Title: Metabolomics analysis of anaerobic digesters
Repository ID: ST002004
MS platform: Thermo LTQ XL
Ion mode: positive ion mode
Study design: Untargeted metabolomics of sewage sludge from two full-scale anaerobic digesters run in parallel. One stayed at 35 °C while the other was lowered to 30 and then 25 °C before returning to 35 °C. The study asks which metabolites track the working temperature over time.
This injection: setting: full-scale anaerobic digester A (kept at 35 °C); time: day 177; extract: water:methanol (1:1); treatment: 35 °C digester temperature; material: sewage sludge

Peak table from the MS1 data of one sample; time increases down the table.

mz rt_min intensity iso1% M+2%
309.099 13.61 2.8e4 - -
131.117 13.63 7.1e4 - -
464.306 13.63 1.0e4 - -
196.952 13.64 4.1e5 - -
158.012 13.64 1.9e5 - -
278.955 13.64 7.8e4 - -
391.284 13.64 1.2e4 - -
240.999 13.66 1.0e5 - -
222.005 13.66 8.5e4 - -
420.970 13.66 1.7e4 - -
284.084 13.66 1.5e4 - -
83.060 13.66 9.0e3 - -
296.927 13.66 7.8e3 - -
158.985 13.67 2.5e4 - -
59.061 13.67 2.4e4 - -
183.061 13.67 2.1e4 - -
202.027 13.67 2.0e4 - -
59.047 13.67 7.4e3 - -
98.975 13.70 5.3e4 - -
124.095 13.70 1.2e4 - -
114.091 13.70 1.2e4 - -
192.052 13.70 9.0e3 - -
338.967 13.72 1.1e5 - -
325.073 13.72 3.1e4 - -
199.941 13.72 7.6e3 - -
242.002 13.72 7.3e3 - -
158.983 13.73 1.5e4 - -
191.022 13.73 1.0e4 - -
199.001 13.73 9.7e3 - -
199.180 13.73 7.9e3 - -
164.114 13.76 4.8e4 - -
200.018 13.76 3.3e4 - -
200.031 13.79 1.3e4 - -
177.006 13.79 9.6e3 - -
123.091 13.80 3.8e5 - -
326.069 13.80 2.1e4 - -
317.989 13.80 1.9e4 - -
200.013 13.80 1.6e4 - -
310.091 13.80 1.3e4 - -
277.477 13.80 1.2e4 - -
139.986 13.80 1.0e4 - -
546.399 13.80 9.7e3 - -
60.057 13.80 8.3e3 - -
611.354 13.80 7.9e3 - -
165.109 13.82 2.5e5 7 4
104.107 13.82 1.4e4 - -
524.305 13.82 1.2e4 - -
200.945 13.82 7.7e3 - -
123.091 13.85 4.2e5 - -
180.978 13.85 3.1e5 - -
146.094 13.85 1.9e4 - -
234.908 13.85 1.1e4 - -
155.154 13.85 7.4e3 - -
309.098 13.86 2.3e4 - -
256.951 13.86 1.3e4 - -
192.545 13.86 1.0e4 - -
260.197 13.86 1.0e4 - -
158.921 13.86 8.4e3 - -
200.009 13.86 8.1e3 - -
311.096 13.86 7.7e3 - -
200.014 13.88 1.6e4 - -
79.991 13.88 1.3e4 - -
197.960 13.88 1.3e4 - -
191.022 13.89 1.0e4 - -
98.975 13.91 3.0e4 - -
183.047 13.92 2.9e4 - -
496.956 13.92 1.5e4 - -
197.955 13.92 1.1e4 - -
306.263 13.92 1.0e4 - -
193.143 13.92 9.9e3 - -
257.967 13.92 9.2e3 - -
217.104 13.92 8.0e3 - -
309.099 13.94 1.7e4 - -
123.091 13.95 3.5e5 - -
243.287 13.95 1.5e4 - -
139.991 13.97 1.5e4 - -
360.958 13.97 8.9e3 - -
158.996 13.98 3.8e5 4 -
325.073 13.98 2.9e4 - -
480.280 13.98 1.4e4 - -
273.167 13.98 7.5e3 - -
165.109 14.00 2.6e5 - -
80.993 14.00 2.1e4 - -
286.108 14.00 2.0e4 - -
153.089 14.00 8.3e3 - -
124.086 14.00 7.7e3 - -
112.896 14.01 1.7e4 - -
223.010 14.01 1.2e4 - -
320.979 14.01 8.2e3 - -
157.997 14.03 9.5e3 - -
572.942 14.03 8.2e3 - -
98.965 14.04 8.2e3 - -
464.305 14.10 1.0e4 - -
146.093 14.12 2.6e4 - -
240.015 14.12 2.3e4 - -
339.970 14.12 1.5e4 - -
66.149 14.12 1.1e4 - -
234.908 14.12 9.1e3 - -
256.946 14.13 1.4e4 - -
183.548 14.13 1.1e4 - -
